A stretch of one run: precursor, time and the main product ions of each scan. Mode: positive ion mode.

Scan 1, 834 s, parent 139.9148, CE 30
intense, >30%: 50.753; 53.276; 57.491; 65.038; 80.696; 96.164

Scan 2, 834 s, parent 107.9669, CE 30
intense, >30%: 80.050; 97.096

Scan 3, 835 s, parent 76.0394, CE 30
intense, >30%: 52.393; 76.039

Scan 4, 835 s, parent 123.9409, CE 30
intense, >30%: 66.981; 83.061; 96.044

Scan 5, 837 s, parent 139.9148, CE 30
intense, >30%: 56.466; 57.263; 108.063; 129.175

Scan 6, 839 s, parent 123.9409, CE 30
intense, >30%: 52.969; 65.068

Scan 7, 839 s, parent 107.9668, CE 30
intense, >30%: 62.049; 80.049

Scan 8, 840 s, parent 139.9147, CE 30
intense, >30%: 137.833

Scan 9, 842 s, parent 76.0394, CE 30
intense, >30%: 76.039

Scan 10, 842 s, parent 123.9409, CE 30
intense, >30%: 102.887

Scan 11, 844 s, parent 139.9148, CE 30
intense, >30%: 59.929; 86.938; 95.026; 136.151

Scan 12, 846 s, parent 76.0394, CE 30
intense, >30%: 58.065; 76.039

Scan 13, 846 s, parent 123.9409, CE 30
intense, >30%: 80.044; 80.050; 102.961

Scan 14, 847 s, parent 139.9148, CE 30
intense, >30%: 53.792; 62.318; 78.391

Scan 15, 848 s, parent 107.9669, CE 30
intense, >30%: 72.060; 80.050

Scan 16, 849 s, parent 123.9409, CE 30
intense, >30%: 80.050; 96.045; 120.957

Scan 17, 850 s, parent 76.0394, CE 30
intense, >30%: 51.504; 55.616; 58.066; 62.389; 76.040

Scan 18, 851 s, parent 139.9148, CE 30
intense, >30%: 56.392; 70.409; 85.996; 90.069; 126.285

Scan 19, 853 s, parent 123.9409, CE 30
intense, >30%: 56.005; 65.966; 83.061; 96.044; 109.979

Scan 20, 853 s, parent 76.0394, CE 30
intense, >30%: 58.065; 58.174; 65.862; 72.755; 76.039

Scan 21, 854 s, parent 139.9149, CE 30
intense, >30%: 60.983; 64.032; 66.488; 87.701; 96.790; 110.008; 135.752

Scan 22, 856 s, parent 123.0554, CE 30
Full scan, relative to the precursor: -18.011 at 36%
intense, >30%: 123.055
moderate, 5-30%: 80.050

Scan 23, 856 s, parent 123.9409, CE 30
intense, >30%: 80.050; 96.044

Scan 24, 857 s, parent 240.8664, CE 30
intense, >30%: 139.915
faint, <5%: 61.864; 66.262; 75.545; 91.700; 92.520; 94.747; 112.216; 157.773

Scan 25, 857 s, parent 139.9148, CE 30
intense, >30%: 65.529; 111.967; 122.719

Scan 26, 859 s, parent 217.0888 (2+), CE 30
intense, >30%: 142.996; 144.000; 160.022; 161.026
moderate, 5-30%: 57.070; 95.049; 96.053; 106.048; 217.090
faint, <5%: 54.042; 72.081; 77.039; 86.278; 93.457; 95.277; 102.849; 104.149; 105.045; 105.976; 110.837; 158.832; 165.974; 210.755; 242.715; 255.855; 335.275; 393.476

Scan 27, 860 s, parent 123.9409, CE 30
intense, >30%: 124.040; 124.087
moderate, 5-30%: 124.059; 124.077

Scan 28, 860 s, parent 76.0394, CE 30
intense, >30%: 76.039
moderate, 5-30%: 51.404

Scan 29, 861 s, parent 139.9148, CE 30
intense, >30%: 70.133; 78.238; 81.659; 81.894

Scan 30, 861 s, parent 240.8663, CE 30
intense, >30%: 139.915
faint, <5%: 65.936; 72.056; 196.065; 202.232

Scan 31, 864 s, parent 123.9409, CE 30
intense, >30%: 96.044

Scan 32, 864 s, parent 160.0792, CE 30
intense, >30%: 223.628; 225.848; 253.340; 261.978; 311.331; 354.465; 359.044; 419.557; 620.062

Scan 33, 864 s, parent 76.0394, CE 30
intense, >30%: 76.039

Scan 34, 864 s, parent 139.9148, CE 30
intense, >30%: 66.064; 90.040; 108.131; 116.971

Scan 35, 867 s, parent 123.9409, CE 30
intense, >30%: 50.974; 111.051

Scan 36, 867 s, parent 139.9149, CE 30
intense, >30%: 51.810; 54.473; 75.774; 77.815; 80.661; 116.972

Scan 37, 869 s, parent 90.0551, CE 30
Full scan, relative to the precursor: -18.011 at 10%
intense, >30%: 72.081
moderate, 5-30%: 90.055

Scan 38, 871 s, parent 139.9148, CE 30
intense, >30%: 74.954; 116.972; 123.955

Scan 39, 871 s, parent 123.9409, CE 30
intense, >30%: 77.908; 80.050; 96.044

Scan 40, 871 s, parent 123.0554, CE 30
intense, >30%: 123.055
moderate, 5-30%: 80.049

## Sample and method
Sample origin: Arabidopsis thaliana
Acquired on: Thermo Q Exactive HF hybrid Orbitrap
Material: plant tissue
Method: HILIC amide, positive mode
Title: Arabidopsis Nit1 knockout metabolomics
